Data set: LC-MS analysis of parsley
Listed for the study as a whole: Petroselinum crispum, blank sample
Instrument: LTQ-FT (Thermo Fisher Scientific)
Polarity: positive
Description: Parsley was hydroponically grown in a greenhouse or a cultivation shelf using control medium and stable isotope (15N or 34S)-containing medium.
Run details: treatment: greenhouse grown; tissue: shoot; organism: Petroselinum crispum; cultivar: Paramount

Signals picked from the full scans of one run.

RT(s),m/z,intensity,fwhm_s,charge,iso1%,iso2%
840,751.7730,3.5e4,17,-,-,-
840,177.0387,3.5e4,10,-,-,-
840,750.9880,3.2e4,15,-,-,-
840,517.5934,2.9e4,13,-,-,-
840,305.0261,2.8e4,13,-,-,-
840,315.7141,2.8e4,17,-,-,-
841,562.9526,1.3e5,17,-,-,-
841,614.7405,1.2e5,15,-,-,-
841,649.9807,1.2e5,13,-,-,-
841,356.1910,1.1e5,8,-,-,-
841,561.1963,9.8e4,13,-,-,-
841,613.8716,9.4e4,7,-,-,-
841,481.1346,9.2e4,15,-,-,-
841,398.2016,9.1e4,7,-,-,-
841,560.3224,8.9e4,19,-,-,-
841,690.6091,8.7e4,12,-,-,-
841,300.1651,8.4e4,8,-,-,-
841,736.6422,8.0e4,19,-,-,-
841,356.1546,7.6e4,10,-,-,-
841,552.4876,6.8e4,17,-,-,-
841,339.0919,6.7e4,14,-,-,-
841,849.9765,6.5e4,17,-,-,-
841,400.2170,6.4e4,7,-,-,-
841,839.1650,6.3e4,17,-,-,-
841,846.0720,6.1e4,19,-,-,-
841,1343.8830,6.0e4,15,-,-,-
841,1348.9223,5.8e4,19,-,-,-
841,518.4640,5.8e4,20,-,-,-
841,409.2524,5.6e4,17,-,-,-
841,482.1019,5.4e4,19,-,-,-
841,662.2132,5.1e4,14,-,-,-
841,789.2612,5.0e4,15,-,-,-
841,441.9908,4.9e4,22,-,-,-
841,649.9615,4.8e4,15,-,-,-
841,611.6051,4.8e4,17,-,-,-
841,1353.9994,4.6e4,19,-,-,-
841,390.1389,4.4e4,8,-,-,-
841,519.5872,4.4e4,22,2,61,-
841,615.7927,4.3e4,15,-,-,-
841,381.0299,4.2e4,15,-,-,-
841,659.1424,4.1e4,12,-,-,-
841,480.4144,4.1e4,14,-,-,-
841,481.7790,4.0e4,12,-,-,-
841,560.7591,4.0e4,19,-,-,-
841,518.0905,3.9e4,20,-,-,-
841,526.1533,3.7e4,15,-,-,-
841,334.8440,3.6e4,19,-,-,-
841,957.1273,3.6e4,20,-,-,-
841,840.1451,3.5e4,17,-,-,-
841,480.1713,3.4e4,15,-,-,-
841,1346.3928,3.4e4,14,-,-,-
841,424.9940,3.3e4,19,-,-,-
841,448.2604,3.3e4,22,-,-,-
841,335.0733,3.2e4,7,-,-,-
841,286.1491,3.1e4,8,-,-,-
841,516.7266,2.9e4,17,-,-,-
841,315.7103,2.8e4,19,-,-,-
841,561.6345,2.8e4,20,-,-,-
841,394.6353,2.8e4,14,-,-,-
841,356.4440,2.8e4,28,-,-,-
844,480.4290,1.0e5,12,-,-,-
844,613.8817,9.1e4,17,-,-,-
844,650.2061,8.3e4,17,1,39,-
844,552.4935,7.9e4,10,-,-,-
844,314.1444,5.3e4,15,-,-,-
844,320.0909,5.3e4,7,-,-,-
844,409.2585,5.2e4,13,-,-,-
844,502.2671,4.5e4,15,-,-,-
844,356.4497,3.9e4,14,-,-,-
844,271.0595,3.8e4,17,-,-,-
844,377.0477,3.1e4,17,-,-,-
845,480.4421,7.9e4,12,-,-,-
845,442.0075,5.0e4,13,-,-,-
847,526.2000,7.0e4,19,-,-,-
847,581.5885,6.9e4,20,-,-,-
847,307.0787,2.9e4,14,-,-,-
849,271.0598,4.8e4,14,1,18,-
849,247.0213,2.9e4,8,-,-,-
852,322.1129,1.0e5,12,1,12,-
852,650.0200,5.0e4,5,-,-,-
852,526.2093,5.0e4,5,-,-,-
854,237.0604,1.2e5,7,-,-,-
854,242.9900,1.0e5,9,1,12,10
854,650.0055,6.1e4,26,-,-,-
854,613.8979,4.4e4,14,-,-,-
854,690.6325,3.8e4,7,-,-,-
856,480.4473,3.0e4,9,-,-,-
857,344.0907,3.7e4,18,-,-,-
857,480.4630,3.1e4,21,-,-,-
859,649.2174,3.0e4,25,-,-,-
861,271.0598,4.0e4,13,-,-,-
865,447.0165,5.5e4,19,1,17,-
867,585.1054,1.2e5,30,1,22,-
871,526.2177,4.5e4,23,-,-,-
871,613.9181,3.5e4,30,-,-,-
871,480.4599,3.0e4,21,-,-,-
873,581.6065,4.5e4,27,-,-,-
873,354.0849,3.1e4,23,-,-,-
875,526.2110,3.3e4,25,-,-,-
875,650.0390,3.0e4,12,-,-,-
875,581.6157,2.9e4,6,-,-,-
883,183.0860,6.0e4,50,-,-,-
886,526.1876,3.5e4,15,-,-,-
886,355.1528,2.8e4,27,-,-,-
890,374.1111,2.9e4,17,-,-,-
890,241.1547,2.8e4,21,-,-,-
892,492.1739,5.9e4,21,1,20,-
892,650.0050,3.3e4,23,-,-,-
896,581.5810,3.6e4,35,-,-,-
896,526.1939,3.6e4,29,-,-,-
898,723.1943,4.6e4,56,1,28,-
901,702.2651,6.3e4,83,-,-,-
901,649.9944,3.2e4,35,-,-,-
901,230.9890,2.9e4,10,-,-,-
905,382.0823,2.9e4,58,1,19,-
905,526.1995,2.9e4,18,-,-,-
909,589.0689,4.6e4,51,-,-,-
911,581.6046,3.1e4,18,-,-,-
911,526.2143,2.7e4,18,-,-,-
913,230.9901,1.1e5,18,1,10,-
915,361.1530,5.5e4,87,-,-,-
917,552.1764,7.0e4,49,1,28,-
919,210.0602,8.8e4,26,1,11,-
919,573.1057,5.7e4,53,-,-,-
919,526.1706,3.4e4,20,-,-,-
919,581.5549,3.3e4,10,-,-,-
919,649.9716,2.9e4,12,-,-,-
921,581.5681,3.2e4,16,-,-,-
923,230.9901,1.1e5,14,1,10,9
925,438.9800,3.8e4,39,1,18,-
925,526.1904,3.1e4,33,-,-,-
927,423.0167,5.4e4,35,-,-,-
929,183.0859,4.9e4,45,-,-,-
938,581.5765,3.2e4,25,-,-,-
950,581.5602,3.1e4,14,-,-,-
950,526.1752,2.7e4,14,-,-,-
966,210.0606,3.6e4,13,1,11,-
968,183.0862,5.4e4,28,-,-,-
974,183.0860,4.5e4,46,-,-,-
1002,183.0862,4.3e4,28,1,10,-
1032,183.0860,4.0e4,24,-,-,-
1052,183.0859,3.9e4,45,-,-,-
1063,183.0862,3.9e4,41,-,-,-
1097,259.0923,3.8e4,49,-,-,-
1121,183.0856,3.5e4,28,-,-,-
1156,524.1966,3.0e4,81,-,-,-
1168,183.0857,2.8e4,53,1,11,-
1191,480.2067,3.0e4,21,-,-,-
1193,316.1598,2.8e4,21,-,-,-
1203,183.0862,3.2e4,23,-,-,-
1209,522.2020,5.3e4,16,1,17,-
1224,480.2069,4.8e4,12,1,18,-
1226,316.1599,9.2e4,16,1,10,-
1228,284.0973,2.9e4,8,-,-,-
1228,183.0861,2.9e4,17,-,-,-
1230,624.2337,9.7e4,7,1,21,-
1230,356.1183,6.6e4,7,-,-,-
1230,448.1843,5.3e4,5,-,-,-
1230,581.5893,3.9e4,12,-,-,-
1230,526.2010,3.6e4,12,-,-,-
1230,339.0920,3.6e4,5,-,-,-
1230,613.8991,2.9e4,12,-,-,-
1232,615.1742,1.3e5,5,-,-,-
1232,646.1751,1.3e5,7,1,28,-
1232,570.1706,1.1e5,7,-,-,-
1232,914.2889,8.2e4,7,1,43,-
1232,386.1475,7.3e4,7,-,-,-
1232,348.0701,5.6e4,7,-,-,-
1232,638.2131,5.2e4,7,1,19,-
1232,544.1803,4.1e4,7,-,-,-
1232,332.5615,4.0e4,7,-,-,-
1232,263.0872,3.9e4,7,-,-,-
1232,750.1863,3.9e4,5,-,-,-
1232,621.1861,3.5e4,7,1,25,-
1232,649.9894,3.3e4,15,-,-,-
1232,526.1863,2.7e4,17,-,-,-
1233,448.2017,2.8e4,7,-,-,-
1235,581.5816,2.8e4,28,-,-,-
1239,581.5716,3.3e4,15,-,-,-
1241,222.0607,8.7e4,11,-,-,-
1241,336.1284,2.9e4,13,-,-,-
1244,210.0600,5.6e4,13,1,10,-
1246,210.0606,9.5e4,17,1,6,-
1246,374.1077,7.0e4,17,1,17,-
1246,581.5509,2.9e4,12,-,-,-
1248,324.1285,3.6e4,15,-,-,-
1250,314.1442,6.8e4,14,1,12,-
1252,478.1910,4.9e4,18,1,17,-
1275,420.1858,4.2e4,18,1,19,-
1277,256.1389,3.3e4,22,1,10,-
1279,370.2067,4.4e4,20,1,19,-
1326,307.0829,3.9e4,37,2,26,-
1361,307.0786,2.9e4,48,-,-,-
1462,254.0867,3.0e4,24,-,-,-
1468,649.9811,3.1e4,12,-,-,-
1468,526.1746,2.9e4,12,-,-,-
1469,496.2743,3.2e4,22,1,26,-
1471,384.2220,4.3e4,8,1,16,-
1471,581.5664,3.6e4,32,-,-,-
1471,526.1809,3.1e4,12,-,-,-
1471,613.8634,2.9e4,26,-,-,-
1475,368.1546,9.8e4,24,1,10,-
1477,444.2432,4.2e4,24,1,19,-
1479,526.1695,3.6e4,24,-,-,-
1479,581.5557,3.6e4,30,-,-,-
1479,649.9707,3.2e4,14,-,-,-
1481,382.2067,6.3e4,14,1,26,-
1493,351.1047,4.1e4,24,-,-,-
1493,182.0803,3.0e4,8,-,-,-
1499,182.0805,1.1e5,16,1,20,-
1501,182.0810,1.1e5,14,1,21,-
1503,351.1048,6.1e4,26,1,16,10
1503,494.2225,3.4e4,16,1,17,-
1503,546.2539,3.3e4,18,1,31,-
1503,572.1966,2.8e4,20,1,29,-
1505,256.1389,4.7e4,14,1,12,-
1505,526.1950,3.7e4,10,-,-,-
1518,581.5858,3.2e4,16,-,-,-
1522,526.1842,3.4e4,20,-,-,-
1527,444.2433,9.3e4,24,1,19,-
1529,581.5697,3.5e4,26,-,-,-
1531,704.2229,2.9e4,26,1,29,-
1533,581.5601,3.0e4,20,-,-,-
1544,351.1048,5.4e4,29,-,-,-
1544,666.2443,4.8e4,10,1,27,-
1544,649.2173,4.5e4,12,1,32,-
1548,358.2067,5.8e4,35,1,14,-
1548,330.1756,3.9e4,35,1,13,-
1550,270.1545,3.9e4,18,1,10,-
1554,382.2067,4.5e4,55,1,21,-
1556,358.1704,8.2e4,10,1,15,-
1556,183.0859,2.7e4,39,-,-,-
1558,680.2231,7.6e4,12,1,22,-
1558,663.1968,3.0e4,12,1,21,-
1566,481.1051,4.5e4,54,1,19,8
1568,394.1704,4.6e4,25,1,20,-
1579,400.1459,2.9e4,8,1,11,-
1579,183.0862,2.8e4,8,-,-,-
1585,383.1445,3.1e4,14,1,27,-
1589,422.1111,3.4e4,10,1,17,-
1591,330.1755,1.3e5,12,1,11,-
1591,351.1048,1.1e5,14,1,17,9
1591,358.2068,7.1e4,14,1,14,-
1591,335.1308,3.7e4,12,1,14,-
1591,313.1490,3.5e4,12,-,-,-
1595,314.1443,6.4e4,59,1,15,-
1599,282.1545,5.4e4,25,1,13,-
1606,408.1496,3.0e4,12,1,20,-
1610,481.1052,6.6e4,12,1,18,13
1622,394.1704,7.4e4,14,1,14,-
1622,298.1494,2.7e4,33,1,13,-
1626,382.2068,1.3e5,33,1,16,-
1634,414.1965,5.3e4,35,1,14,-
1647,282.1545,3.7e4,18,1,15,-
1657,445.1367,3.4e4,26,-,-,-
1659,350.0901,1.2e5,20,-,-,-
1659,239.0583,6.8e4,22,1,7,-
1665,414.1965,7.0e4,18,1,16,-
1669,328.1963,9.3e4,50,1,15,-
1673,321.0944,8.9e4,18,1,12,9
1673,582.2961,4.9e4,12,1,24,-
1673,603.2253,4.6e4,12,1,26,-
1679,448.2173,4.2e4,34,-,-,-
1683,427.1262,7.0e4,12,1,16,-
1683,445.1367,4.3e4,12,-,-,-
1687,282.1546,4.3e4,16,-,-,-
1689,466.1914,7.2e4,35,1,19,-
1689,239.0584,3.3e4,13,-,-,-
1689,284.1702,2.8e4,15,-,-,-
1703,363.1646,5.0e4,16,1,17,-
1703,380.1912,3.5e4,12,1,18,-
1706,394.1705,3.0e4,14,-,-,-
1714,382.2068,1.1e5,14,1,18,-
1720,614.2434,3.0e4,13,1,27,-
1721,379.1571,6.6e4,15,1,15,-
1721,357.1751,4.6e4,13,1,14,-
1723,432.2071,6.1e4,15,1,17,-
1723,382.2068,5.9e4,36,-,-,-
1731,354.2118,3.1e4,14,1,21,-
1731,512.2330,3.0e4,12,1,21,-
1739,409.1101,2.8e4,12,-,-,-
1741,372.1860,8.1e4,15,1,16,-
1744,399.1856,3.8e4,18,1,19,-
1744,457.1909,3.5e4,23,1,19,-
1750,320.1337,4.5e4,18,1,19,-
1752,330.9982,7.5e4,6,1,9,-
1752,166.0858,3.7e4,24,-,-,-
1752,581.5514,2.9e4,16,-,-,-
1752,526.1662,2.8e4,8,-,-,-
1754,334.1492,3.1e4,10,-,-,-
1756,364.1962,3.8e4,12,1,14,-
1756,512.2483,3.0e4,14,1,35,-
1760,601.2097,5.0e4,12,1,23,-
1762,580.2803,4.2e4,12,1,23,-
1762,428.1757,2.8e4,16,1,21,-
1768,334.1493,5.8e4,19,1,13,-
1776,469.1676,3.4e4,14,1,16,-
1776,649.9884,3.2e4,24,-,-,-
1776,448.2382,3.0e4,16,-,-,-
1778,166.0860,1.0e5,12,1,7,-
1778,530.2589,7.5e4,18,1,27,-
1778,581.5512,3.8e4,8,-,-,-
1778,526.1674,3.5e4,12,-,-,-
1778,622.2696,3.1e4,18,1,30,-
1780,581.5674,4.0e4,28,-,-,-
1782,166.0856,1.3e5,14,1,6,-
1782,166.0863,9.9e4,14,1,8,-
1782,576.2280,4.8e4,12,1,31,-
1782,207.1127,3.2e4,18,-,-,-
1782,649.9681,3.1e4,20,-,-,-
1784,528.2433,9.2e4,14,1,27,-
1784,594.2747,6.4e4,18,1,29,-
1784,770.1780,5.3e4,44,1,33,-
1784,335.1099,3.8e4,38,1,19,-
1784,616.2591,3.7e4,16,1,37,-
1784,520.2383,3.7e4,14,1,23,-
1784,526.1829,3.6e4,28,-,-,-
1784,526.2277,3.2e4,20,-,-,-
1784,649.9789,3.2e4,18,-,-,-
1786,662.3008,4.3e4,20,1,36,-
1786,518.2225,3.8e4,18,1,22,-
1786,547.2491,3.3e4,24,1,33,-
1792,334.1493,8.9e4,14,1,14,-
1792,382.1704,5.3e4,14,-,-,-
1794,457.1911,3.0e4,18,-,-,-
1798,342.2119,3.3e4,16,1,16,-
1800,297.1542,3.5e4,32,1,18,-
1802,328.1599,3.3e4,21,-,-,-
1806,372.1860,4.5e4,12,1,14,-
1806,286.1315,3.8e4,14,-,-,-
1808,325.1310,4.0e4,15,1,8,-
1816,370.1705,5.7e4,34,1,17,-
1818,328.1599,3.2e4,37,-,-,-
1824,581.5834,2.9e4,14,-,-,-
1826,580.2261,3.4e4,24,1,20,-
1828,532.2231,4.2e4,32,1,22,-
1828,446.2228,3.3e4,50,1,22,-
1832,497.2225,6.5e4,28,1,17,-
1832,746.3798,4.6e4,14,1,31,-
1834,401.1471,4.2e4,14,1,13,-
1836,418.1737,4.9e4,14,1,19,-
1838,372.2225,6.9e4,41,-,-,-
1838,365.1205,5.5e4,39,1,17,-
1840,327.1647,7.9e4,16,1,16,-
1842,423.1834,1.0e5,30,1,15,-
1842,401.2014,8.9e4,24,1,22,-
1844,446.2592,1.2e5,34,1,25,-
1844,482.2229,4.9e4,12,1,24,-
1844,581.5582,2.9e4,38,-,-,-
1846,514.2490,4.9e4,14,1,26,-
1846,624.3068,3.6e4,30,1,27,-
1850,450.1603,6.5e4,34,1,20,-
1850,347.1698,3.7e4,18,1,25,-
1852,220.1179,9.0e4,18,1,10,-
1852,478.2490,4.1e4,18,1,18,-
1852,882.2859,3.4e4,10,1,42,-
1854,746.2343,5.4e4,26,1,28,7
1856,476.2332,1.1e5,12,1,16,4
1856,497.1627,4.1e4,12,1,18,-
1856,504.2647,3.1e4,12,-,-,-
1856,468.2072,2.8e4,28,1,24,-
1858,364.1597,4.0e4,10,-,-,-
1866,370.1705,4.0e4,38,1,20,-
1870,492.2646,6.2e4,25,1,20,-
1874,368.2276,7.2e4,16,1,15,-
1878,364.1598,6.2e4,17,1,15,-
1885,506.1864,7.3e4,15,1,23,-
1889,413.2013,8.0e4,15,1,16,-
1889,430.2278,3.8e4,15,1,15,-
1893,339.0919,3.5e4,33,1,18,-
1897,546.2211,6.0e4,27,1,24,6
1901,342.2120,3.0e4,17,-,-,-
1903,314.1807,5.0e4,19,1,12,-
1914,668.3330,7.8e4,21,-,-,-
1918,418.2279,3.5e4,21,1,16,-
1920,689.2620,3.0e4,18,1,32,-
1926,466.1552,7.9e4,16,-,-,-
1928,480.1707,7.9e4,33,1,19,-
1934,624.1952,4.9e4,22,1,27,-
1936,323.1699,3.3e4,20,1,23,-
1938,369.1574,5.3e4,18,1,14,-
1938,414.1967,3.7e4,20,1,19,-
1938,404.1945,3.2e4,14,1,19,-
1940,581.5516,2.9e4,10,-,-,-
1942,382.2071,3.2e4,16,1,27,-
1942,283.1750,3.1e4,10,1,13,-
1944,467.2096,9.0e4,24,-,-,-
1944,462.2453,5.1e4,24,1,22,-
1944,624.2527,3.3e4,22,1,24,-
1946,548.1640,4.2e4,27,1,26,-
1948,526.1501,2.8e4,20,-,-,-
1948,581.5323,2.7e4,14,-,-,-
1950,496.2385,4.8e4,21,1,27,-
1952,474.1728,3.0e4,15,1,18,-
1954,408.1432,7.5e4,27,-,-,-
1959,384.1862,1.2e5,15,1,18,-
1959,386.1655,3.4e4,33,1,18,-
1959,581.5596,3.3e4,29,-,-,-
1959,526.1754,2.8e4,11,-,-,-
1961,480.2198,1.1e5,29,1,22,-
